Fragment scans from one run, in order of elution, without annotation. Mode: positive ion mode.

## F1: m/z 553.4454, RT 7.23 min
<mz>133.089 89.062 177.117 85.103 551.369 134.092 371.238 71.088 327.211 221.146</mz>
<abundance>100 68 36 18 11 7 7 7 7 6</abundance>

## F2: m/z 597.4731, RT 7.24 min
<mz>133.089 89.062 177.117 299.267 85.104 71.088 221.144 134.092 415.266 127.151</mz>
<abundance>100 57 39 23 15 8 7 7 6 6</abundance>

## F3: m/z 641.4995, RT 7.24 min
<mz>133.090 89.062 177.117 85.104 270.323 575.425 221.144 183.216 71.088 117.095</mz>
<abundance>100 57 37 15 8 7 6 6 6 6</abundance>

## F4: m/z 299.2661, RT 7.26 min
<mz>141.131 81.072 123.120 109.104 95.088 107.088 71.088 133.104 97.104 83.088</mz>
<abundance>100 53 52 51 47 31 27 22 18 17</abundance>

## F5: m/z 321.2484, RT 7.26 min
<mz>321.249 318.717 251.086 233.077 207.061 189.049 319.218 277.102 145.022 252.089</mz>
<abundance>100 11 4 4 3 3 3 3 3 2</abundance>

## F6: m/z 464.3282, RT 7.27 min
<mz>165.096 89.062 133.090 355.226 318.214 373.236 177.117 85.104 166.098 283.184</mz>
<abundance>100 57 56 34 28 26 21 16 12 8</abundance>

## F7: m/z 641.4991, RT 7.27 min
<mz>133.089 343.231 89.062 177.117 344.234 85.103 183.216 270.323 127.152 117.094</mz>
<abundance>100 68 54 35 14 13 10 9 8 8</abundance>

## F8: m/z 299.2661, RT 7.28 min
<mz>141.131 81.072 123.120 95.088 109.104 107.088 71.088 133.105 97.104 79.056</mz>
<abundance>100 77 61 56 46 32 31 24 23 18</abundance>

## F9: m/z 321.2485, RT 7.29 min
<mz>321.249 318.717 277.105 319.220 207.060 161.071 233.077 165.096 251.086 123.120</mz>
<abundance>100 14 4 4 4 4 4 3 3 3</abundance>

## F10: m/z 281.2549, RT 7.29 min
<mz>81.072 95.088 109.104 123.120 133.105 107.088 141.132 79.056 119.089 105.073</mz>
<abundance>100 80 55 35 31 31 30 29 26 25</abundance>

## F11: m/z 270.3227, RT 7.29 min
<mz>270.322 85.103 71.087 181.044 251.086 183.082 163.035 207.060 233.074</mz>
<abundance>100 29 7 6 6 6 5 5 4</abundance>

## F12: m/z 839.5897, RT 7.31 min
<mz>839.591 133.089</mz>
<abundance>100 1</abundance>

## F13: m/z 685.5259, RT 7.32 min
<mz>133.089 89.062 177.117 183.216 85.103 270.324 221.145 619.453 134.093 127.152</mz>
<abundance>100 56 46 13 11 10 9 8 7 7</abundance>

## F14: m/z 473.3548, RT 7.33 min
<mz>473.356 471.340 89.062 133.090 177.116 144.082 102.069 87.047 251.089 71.088</mz>
<abundance>100 12 7 7 2 2 2 2 2 2</abundance>

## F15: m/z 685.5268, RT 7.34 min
<mz>133.089 89.062 177.117 183.216 85.103 619.452 221.144 71.088 113.136 117.094</mz>
<abundance>100 68 44 14 13 10 9 8 8 7</abundance>

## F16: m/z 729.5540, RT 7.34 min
<mz>133.089 89.062 177.117 663.480 183.216 85.103 117.094 664.485 221.144 270.321</mz>
<abundance>100 61 41 27 17 11 10 10 10 9</abundance>

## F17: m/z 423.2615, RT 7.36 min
<mz>180.994 152.999 162.983 199.006 134.988 89.062 237.059 181.999 133.089 255.070</mz>
<abundance>100 41 32 15 12 5 4 4 3 2</abundance>

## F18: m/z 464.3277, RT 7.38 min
<mz>89.062 133.090 177.118 85.103 180.995 165.096 252.175 283.184 333.196 446.342</mz>
<abundance>100 89 42 30 26 23 19 14 14 13</abundance>

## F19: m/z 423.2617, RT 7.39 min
<mz>180.995 152.999 162.984 199.006 134.988 181.998 237.059 163.987 154.002 255.070</mz>
<abundance>100 47 35 15 13 4 4 2 2 1</abundance>

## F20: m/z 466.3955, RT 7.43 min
<mz>89.062 133.089 177.117 85.103 283.180 71.088 239.155 134.094 180.996 195.128</mz>
<abundance>100 86 30 28 16 11 11 7 7 6</abundance>

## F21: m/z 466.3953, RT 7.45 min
<mz>89.062 133.090 177.116 85.104 283.182 239.156 71.088 183.216 134.091 399.325</mz>
<abundance>100 74 27 20 11 10 10 8 6 5</abundance>

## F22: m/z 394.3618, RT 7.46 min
<mz>195.127 133.089 89.061 85.104 151.101 177.115 377.332 71.087 107.074 134.094</mz>
<abundance>100 92 82 49 28 19 19 17 16 14</abundance>

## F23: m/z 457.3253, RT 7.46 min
<mz>457.328 455.349 399.318 275.118 400.320 439.332 133.102 454.305 437.350</mz>
<abundance>100 7 4 2 1 1 1 1 1</abundance>

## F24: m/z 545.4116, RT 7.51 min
<mz>545.412 487.374 543.398 488.376</mz>
<abundance>100 2 2 1</abundance>

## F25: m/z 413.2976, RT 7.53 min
<mz>413.299 395.379 355.289 411.317 159.122 411.368 161.137 213.171 393.366 274.188</mz>
<abundance>100 3 2 2 2 2 1 1 1 1</abundance>

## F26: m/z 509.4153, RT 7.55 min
<mz>133.089 89.062 177.116 149.063 85.104 283.184 90.065 134.091 507.328 71.088</mz>
<abundance>100 88 29 23 18 16 12 10 10 9</abundance>

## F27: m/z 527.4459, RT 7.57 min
<mz>525.363 525.865 133.089 89.062 177.116 327.209 509.414 85.104 183.215 283.181</mz>
<abundance>100 55 33 24 16 12 5 5 3 3</abundance>

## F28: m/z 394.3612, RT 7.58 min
<mz>89.062 133.089 195.128 85.104 177.116 151.100 196.124 377.336 157.103 90.063</mz>
<abundance>100 73 59 21 19 15 9 9 7 7</abundance>

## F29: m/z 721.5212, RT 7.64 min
<mz>721.521 719.489 718.481 718.525 133.090</mz>
<abundance>100 1 1 1 1</abundance>

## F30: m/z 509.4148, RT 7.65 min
<mz>507.317 142.029 133.089 369.360 89.062 161.136 177.117 147.121 109.102 507.458</mz>
<abundance>100 45 43 36 26 17 17 15 12 10</abundance>

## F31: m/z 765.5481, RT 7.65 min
<mz>765.549 763.533 133.090</mz>
<abundance>100 1 1</abundance>

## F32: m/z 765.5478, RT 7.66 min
<mz>765.548 763.519 763.473</mz>
<abundance>100 1 1</abundance>

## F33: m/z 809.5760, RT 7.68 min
<mz>809.575 807.545 806.557 184.079 133.089</mz>
<abundance>100 1 1 1 1</abundance>

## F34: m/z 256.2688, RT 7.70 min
<mz>256.270 88.078 102.094 130.124 116.109 186.188 74.064</mz>
<abundance>100 11 5 2 2 2 2</abundance>

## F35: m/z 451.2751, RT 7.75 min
<mz>451.275 449.420 233.158 229.164 205.163 435.333 395.214 449.324 215.149 163.114</mz>
<abundance>100 17 14 13 13 10 8 6 6 5</abundance>

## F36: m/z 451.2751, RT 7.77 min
<mz>451.275 449.417 395.213 233.159 229.165 89.061 435.333 383.339 449.326 431.414</mz>
<abundance>100 11 11 9 4 4 4 4 4 4</abundance>

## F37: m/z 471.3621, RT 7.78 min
<mz>453.344 383.339 454.348 469.349 425.348 384.343 426.352 455.352 251.050 435.333</mz>
<abundance>100 37 32 26 22 19 10 10 9 9</abundance>

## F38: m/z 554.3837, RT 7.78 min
<mz>554.383 551.368 340.327 552.377 117.094 551.310 133.088 177.117 551.662 551.875</mz>
<abundance>100 3 2 2 1 1 1 1 1 1</abundance>

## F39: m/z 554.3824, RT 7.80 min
<mz>554.383 551.385 133.091 340.321 447.304 552.377 117.093 89.061 551.291 313.203</mz>
<abundance>100 2 1 1 1 1 1 1 1 1</abundance>

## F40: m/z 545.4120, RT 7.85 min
<mz>545.413 447.298 389.258 543.385 313.204 117.092 505.345 175.138 157.126 448.308</mz>
<abundance>100 1 1 1 1 1 1 1 1 1</abundance>

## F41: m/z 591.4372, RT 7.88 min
<mz>411.370 589.439 412.374 591.444 413.376 429.381 393.360 157.103 430.385</mz>
<abundance>100 91 34 6 5 4 3 1 1</abundance>

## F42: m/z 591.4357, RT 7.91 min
<mz>411.370 412.373 589.438 413.376 429.379 393.357 81.072 157.104 430.382</mz>
<abundance>100 33 30 5 3 2 2 1 1</abundance>

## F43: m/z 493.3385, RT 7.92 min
<mz>493.337 491.341 449.309 133.089 449.348 450.314 439.199 283.182 491.465 89.062</mz>
<abundance>100 8 6 5 4 4 3 3 3 2</abundance>

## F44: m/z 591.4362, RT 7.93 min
<mz>411.369 589.439 412.373 413.377 429.382 393.357 430.384 81.072</mz>
<abundance>100 49 32 4 4 1 1 1</abundance>

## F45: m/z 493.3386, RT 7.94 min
<mz>493.338 439.207 491.341 449.312 450.346 450.311 283.186 491.465 133.089 89.062</mz>
<abundance>100 8 7 3 2 2 2 2 2 1</abundance>

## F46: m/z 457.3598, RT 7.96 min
<mz>457.358 455.360 421.354 437.351 422.358 439.362 438.355 175.152 215.146 161.135</mz>
<abundance>100 35 9 7 4 3 2 2 2 2</abundance>

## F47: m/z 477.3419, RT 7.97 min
<mz>477.343 307.117 363.178 251.052 308.119 475.316 364.178 252.052 81.072 475.433</mz>
<abundance>100 26 22 21 4 3 3 3 2 2</abundance>

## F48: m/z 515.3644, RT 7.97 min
<mz>515.365 477.342 513.379 478.346 457.360 142.028 512.364 512.399 471.354 363.180</mz>
<abundance>100 31 7 5 4 4 2 2 1 1</abundance>

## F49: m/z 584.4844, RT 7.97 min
<mz>133.089 89.061 177.116 582.382 567.457 584.482 581.409 395.212 85.102 581.374</mz>
<abundance>100 46 42 15 14 14 13 13 13 12</abundance>

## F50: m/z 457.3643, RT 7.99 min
<mz>457.358 455.359 421.354 422.358 439.364 437.351 215.148 193.162 403.345 440.366</mz>
<abundance>100 38 22 8 6 6 4 3 2 2</abundance>

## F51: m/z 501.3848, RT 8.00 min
<mz>501.385 499.350 498.285</mz>
<abundance>100 2 1</abundance>

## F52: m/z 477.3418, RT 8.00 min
<mz>477.342 363.180 251.052 307.115 475.345 308.122 364.184 419.238 441.341 165.091</mz>
<abundance>100 47 47 42 20 9 8 5 4 4</abundance>

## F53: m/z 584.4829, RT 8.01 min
<mz>133.088 89.061 177.115 582.396 581.383 567.454 582.874 371.233 117.092</mz>
<abundance>100 64 56 44 36 23 21 16 15</abundance>

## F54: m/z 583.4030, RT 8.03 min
<mz>583.404 581.377 581.419 580.400 389.258 505.336</mz>
<abundance>100 1 1 1 1 1</abundance>

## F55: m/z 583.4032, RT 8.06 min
<mz>583.404 581.379 505.341 175.138 447.300 389.259 117.094 580.396 563.380</mz>
<abundance>100 1 1 1 1 1 1 1 1</abundance>

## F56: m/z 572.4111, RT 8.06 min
<mz>569.409 117.093 447.301 570.414 563.386 389.259 505.344 175.136 331.218 313.205</mz>
<abundance>100 58 49 42 42 42 37 36 29 26</abundance>

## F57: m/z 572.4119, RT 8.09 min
<mz>569.410 570.411 117.094 505.343 389.257 447.301 563.391 175.139 313.205 429.289</mz>
<abundance>100 41 34 25 22 20 15 13 12 11</abundance>

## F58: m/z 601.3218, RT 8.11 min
<mz>601.321 315.103 545.258 527.248 259.039 471.184 179.071 499.252 316.106 501.267</mz>
<abundance>100 35 17 15 12 11 11 11 6 5</abundance>

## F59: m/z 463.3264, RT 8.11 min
<mz>463.326 461.329 461.424 147.118 425.365 461.237 165.097 443.360 135.122 121.103</mz>
<abundance>100 25 3 3 3 2 2 2 2 2</abundance>

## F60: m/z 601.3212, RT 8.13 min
<mz>601.322 315.103 527.247 259.039 545.258 179.071 499.252 471.183 316.106 501.267</mz>
<abundance>100 41 17 17 17 14 11 10 6 5</abundance>

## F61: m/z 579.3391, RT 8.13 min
<mz>263.000 180.993 235.004 244.990 319.063 199.004 162.982 237.056 219.009 264.004</mz>
<abundance>100 46 34 20 15 9 9 9 9 8</abundance>

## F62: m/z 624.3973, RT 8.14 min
<mz>622.039 540.015 263.000 558.025 477.998 476.001 393.977 180.993 455.996 415.979</mz>
<abundance>100 11 5 4 4 2 2 2 2 2</abundance>

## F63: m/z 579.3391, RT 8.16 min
<mz>263.000 180.993 235.005 244.989 319.064 199.004 264.004 216.994 219.009 237.056</mz>
<abundance>100 52 38 20 14 10 10 10 9 9</abundance>

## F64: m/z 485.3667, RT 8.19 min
<mz>485.366 483.387 483.344 443.309 482.420 483.287 482.374 423.332 482.333 441.250</mz>
<abundance>100 10 6 4 4 3 2 2 2 2</abundance>

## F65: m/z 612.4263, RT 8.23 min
<mz>612.425 609.421 610.423 609.915 315.103 317.179 269.139 179.071 610.899 117.094</mz>
<abundance>100 5 2 2 2 2 1 1 1 1</abundance>

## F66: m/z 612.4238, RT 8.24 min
<mz>612.425 609.417 315.103 269.142 609.924 610.411 317.178 180.994 179.070 259.042</mz>
<abundance>100 3 2 2 1 1 1 1 1 1</abundance>

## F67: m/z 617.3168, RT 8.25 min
<mz>617.317 540.014 315.103 269.142 558.026 614.441 613.927 477.997 615.445 561.252</mz>
<abundance>100 59 28 23 19 18 17 15 13 12</abundance>

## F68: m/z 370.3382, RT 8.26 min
<mz>86.098 132.104 109.104 87.101 95.087 85.100</mz>
<abundance>100 46 11 7 6 5</abundance>

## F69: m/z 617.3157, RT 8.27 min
<mz>617.316 540.015 613.929 315.103 269.141 558.024 477.998 614.435 259.039 615.454</mz>
<abundance>100 60 33 29 21 21 21 19 15 14</abundance>

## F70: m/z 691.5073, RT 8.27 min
<mz>691.508 689.484 688.490 184.075 688.458 689.562 689.191 688.579 688.914</mz>
<abundance>100 4 1 1 1 1 1 1 1</abundance>

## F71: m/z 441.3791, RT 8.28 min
<mz>439.326 438.511 121.105 135.119 109.103 423.370 405.359 441.376 95.089 175.150</mz>
<abundance>100 46 31 29 29 27 25 21 20 20</abundance>

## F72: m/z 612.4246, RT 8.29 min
<mz>612.424 609.421 315.103 389.176 610.424 117.093 283.267 269.139 447.300 389.253</mz>
<abundance>100 2 2 1 1 1 1 1 1 1</abundance>

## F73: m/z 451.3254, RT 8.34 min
<mz>451.324 283.268 449.418 449.319 433.321 407.337 448.400 159.119 147.124 86.102</mz>
<abundance>100 8 7 6 4 4 3 3 3 3</abundance>

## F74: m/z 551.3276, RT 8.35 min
<mz>551.327 449.258 477.255 549.382 495.263 451.273 519.312 549.309 548.383 133.087</mz>
<abundance>100 9 8 7 6 6 3 3 3 2</abundance>

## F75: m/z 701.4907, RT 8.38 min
<mz>701.491 184.077 698.464 698.498 699.464 311.286</mz>
<abundance>100 2 1 1 1 1</abundance>

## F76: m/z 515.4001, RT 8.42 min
<mz>515.400 513.368 477.343 475.323 512.436 512.393 469.346 313.279</mz>
<abundance>100 11 2 2 2 2 2 1</abundance>

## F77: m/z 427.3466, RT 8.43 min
<mz>427.347 120.083 166.088 121.104 425.317 109.104 133.104 83.087</mz>
<abundance>100 13 6 1 1 1 1 1</abundance>

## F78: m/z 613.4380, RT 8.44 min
<mz>613.438 611.414 611.913 317.180 610.445 610.418 443.336 561.366 328.237 327.233</mz>
<abundance>100 5 2 2 1 1 1 1 1 1</abundance>

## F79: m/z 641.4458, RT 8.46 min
<mz>641.445 639.457 305.162 117.092 639.413 175.136 638.452 638.509 505.345 621.423</mz>
<abundance>100 2 2 2 2 2 1 1 1 1</abundance>

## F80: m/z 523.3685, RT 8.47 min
<mz>523.367 521.352 506.446 211.096 309.282 209.081 313.279 267.125 507.447 504.428</mz>
<abundance>100 51 15 13 11 9 9 7 6 5</abundance>

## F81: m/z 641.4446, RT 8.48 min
<mz>641.446 305.161 117.094 639.429 638.426 313.206 447.299 389.259 638.508 175.135</mz>
<abundance>100 1 1 1 1 1 1 1 1 1</abundance>

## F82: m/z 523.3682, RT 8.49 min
<mz>523.368 521.354 211.098 506.442 209.084 313.278 504.431 267.126 507.446 309.286</mz>
<abundance>100 54 10 9 7 7 6 4 4 3</abundance>

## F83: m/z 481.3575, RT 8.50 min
<mz>481.358 479.333 125.097 478.457 478.343 189.115 83.088 479.448 97.102 171.105</mz>
<abundance>100 5 5 4 4 3 3 3 2 2</abundance>

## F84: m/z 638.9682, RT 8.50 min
<mz>637.453 635.438 635.495 637.415 117.094 505.341 175.135 636.492 447.295 563.380</mz>
<abundance>100 93 80 79 67 65 62 56 50 49</abundance>

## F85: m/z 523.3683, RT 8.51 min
<mz>523.368 521.353 504.429 506.443 209.079 211.097 507.446 505.434 355.287 520.381</mz>
<abundance>100 61 5 4 3 3 2 2 2 2</abundance>

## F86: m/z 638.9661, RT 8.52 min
<mz>637.448 636.431 117.094 635.496 389.258 563.389 635.433 305.163 505.341 175.135</mz>
<abundance>100 60 56 55 51 46 46 44 43 43</abundance>

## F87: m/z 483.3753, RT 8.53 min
<mz>481.357 483.376 480.561 125.098 189.116 171.104 481.563 97.102 95.088 109.103</mz>
<abundance>100 64 36 33 23 18 16 9 8 8</abundance>

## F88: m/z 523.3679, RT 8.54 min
<mz>523.367 521.351 506.441 504.429 505.434 520.452 355.291 211.095 309.290 520.378</mz>
<abundance>100 25 4 4 3 2 2 1 1 1</abundance>

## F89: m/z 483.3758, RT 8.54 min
<mz>481.357 480.558 125.098 189.116 97.102 481.565 227.130 445.320 481.297 480.417</mz>
<abundance>100 37 18 14 11 10 8 8 8 6</abundance>

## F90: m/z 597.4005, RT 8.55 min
<mz>597.400 261.132 595.421 594.401 574.400 574.896 594.353 594.482 595.521 125.098</mz>
<abundance>100 17 17 9 7 6 4 4 3 3</abundance>

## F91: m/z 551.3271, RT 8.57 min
<mz>551.327 549.380 495.262 477.253 451.268 548.417 449.257 548.475 384.210 217.109</mz>
<abundance>100 34 11 6 6 6 5 5 5 4</abundance>

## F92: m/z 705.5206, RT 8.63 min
<mz>705.522 542.450 703.498 184.076 524.436 158.084 702.525 540.472 543.450 140.072</mz>
<abundance>100 22 12 11 7 6 6 6 6 5</abundance>

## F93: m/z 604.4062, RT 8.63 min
<mz>604.407 601.426 601.464 602.427 601.870 497.216 479.271 333.211 90.974 101.058</mz>
<abundance>100 16 13 10 3 3 2 2 2 2</abundance>

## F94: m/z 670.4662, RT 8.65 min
<mz>670.466 667.518 667.467 668.523 667.384 668.467 668.388 117.092 175.134 389.253</mz>
<abundance>100 7 4 3 3 2 2 1 1 1</abundance>

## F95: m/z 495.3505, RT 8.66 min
<mz>495.351 493.351 477.342 492.465 158.965 493.459 184.892 492.384 279.238 90.979</mz>
<abundance>100 17 15 10 7 6 5 5 4 4</abundance>

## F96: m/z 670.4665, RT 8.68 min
<mz>670.466 667.521 175.135 117.093 668.523 447.301 667.451 668.445 505.347 389.256</mz>
<abundance>100 1 1 1 1 1 1 1 1 1</abundance>

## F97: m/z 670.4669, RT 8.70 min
<mz>670.467 117.094 667.516 389.257 175.137 667.466 668.524 447.302 563.386</mz>
<abundance>100 1 1 1 1 1 1 1 1</abundance>

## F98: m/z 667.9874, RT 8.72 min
<mz>665.487 389.258 447.298 524.511 175.135 117.093 505.342 186.128 621.427 666.454</mz>
<abundance>100 98 92 83 80 70 69 65 56 55</abundance>

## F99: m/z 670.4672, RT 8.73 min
<mz>670.467 407.210 117.093 389.258 505.343 447.302 563.386 621.428 175.135</mz>
<abundance>100 1 1 1 1 1 1 1 1</abundance>

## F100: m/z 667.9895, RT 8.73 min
<mz>117.092 665.489 389.257 447.302 175.135 505.343 157.108 524.512 563.381 621.423</mz>
<abundance>100 97 93 72 72 64 64 60 60 53</abundance>

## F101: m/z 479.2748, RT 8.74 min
<mz>479.276 477.342 462.415 463.422 477.382 477.443 476.323</mz>
<abundance>100 17 15 6 5 4 4</abundance>

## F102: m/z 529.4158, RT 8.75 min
<mz>529.417 527.364 527.393 526.359 526.409 184.893 109.105</mz>
<abundance>100 9 9 3 3 2 2</abundance>

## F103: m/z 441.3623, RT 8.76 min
<mz>441.363 438.412 439.420 425.351 438.510 439.363 426.349 184.894 427.367 121.106</mz>
<abundance>100 8 5 5 3 2 2 2 2 2</abundance>

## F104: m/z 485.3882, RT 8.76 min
<mz>485.390 483.349 437.347 443.326 482.562 447.332 131.087 482.437 445.314</mz>
<abundance>100 6 3 2 2 2 2 2 2</abundance>

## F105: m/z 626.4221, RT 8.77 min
<mz>623.041 624.044 626.420 541.014 623.434 559.026 622.039 478.997 540.013 622.936</mz>
<abundance>100 26 26 9 5 5 4 3 3 2</abundance>

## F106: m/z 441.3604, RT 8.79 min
<mz>438.352 439.361 438.414 439.415 439.507 189.168 438.511 287.240 121.105 137.134</mz>
<abundance>100 44 18 15 10 10 10 9 9 7</abundance>

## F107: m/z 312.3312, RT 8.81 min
<mz>312.332 88.076 310.317 149.064 71.051 105.035</mz>
<abundance>100 14 3 3 2 2</abundance>

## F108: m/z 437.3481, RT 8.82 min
<mz>437.347 184.891 419.338 149.098 191.184 287.245 95.086 135.118 173.133 233.194</mz>
<abundance>100 3 3 2 2 2 2 2 1 1</abundance>

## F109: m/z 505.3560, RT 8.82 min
<mz>505.356 503.350 461.340 462.340 184.892 502.354 460.329 502.861 249.114 464.365</mz>
<abundance>100 21 16 9 8 7 6 5 4 3</abundance>

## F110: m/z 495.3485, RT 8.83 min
<mz>459.330 495.350 90.977 493.367 226.955 158.968 493.416 477.339</mz>
<abundance>100 46 7 7 5 4 4 4</abundance>

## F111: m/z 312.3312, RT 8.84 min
<mz>312.331 88.077 149.063 184.891 135.081 310.316 139.987 105.036 116.973 271.218</mz>
<abundance>100 14 8 6 6 5 5 5 5 4</abundance>

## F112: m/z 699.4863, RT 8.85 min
<mz>699.487 697.477 226.955 696.447 349.190 697.544 697.429 697.982 401.237 505.343</mz>
<abundance>100 7 5 4 3 3 3 2 2 1</abundance>

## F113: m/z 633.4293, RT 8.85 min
<mz>633.429 631.429 226.956 630.457 630.415 630.924 101.063 158.966 631.561 447.333</mz>
<abundance>100 33 13 11 10 5 5 4 4 3</abundance>

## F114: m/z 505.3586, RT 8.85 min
<mz>505.358 503.349 184.892 502.355 461.333 502.857 463.361 481.378 463.326</mz>
<abundance>100 19 8 5 5 4 4 4 3</abundance>

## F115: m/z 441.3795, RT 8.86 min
<mz>441.380 287.241 149.098 233.195 235.173 135.118 191.183 177.166 121.104 423.367</mz>
<abundance>100 11 6 5 5 4 4 4 4 4</abundance>

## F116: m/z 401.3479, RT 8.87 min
<mz>401.348 383.337 175.114 399.317 159.119 365.325 384.338 109.102 157.104 135.118</mz>
<abundance>100 32 27 20 13 13 12 11 9 8</abundance>

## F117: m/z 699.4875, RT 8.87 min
<mz>699.488 311.299 697.476 696.453 349.190 447.301 697.968 117.093 175.133 505.339</mz>
<abundance>100 3 2 2 2 1 1 1 1 1</abundance>

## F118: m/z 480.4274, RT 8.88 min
<mz>462.416 480.427 463.420 477.344 464.430 437.341 478.349 478.418 90.980 184.890</mz>
<abundance>100 52 35 8 7 4 3 2 2 2</abundance>

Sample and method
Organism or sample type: Homo sapiens
Instrument: impact
Sample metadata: method: C18 reverse phase, positive ESI, Bruker Maxis Impact; material: feces; clinical group: type 1 diabetes; extract: methanol-water (1:1)
Title: SEED Grants - - Fecal
MassIVE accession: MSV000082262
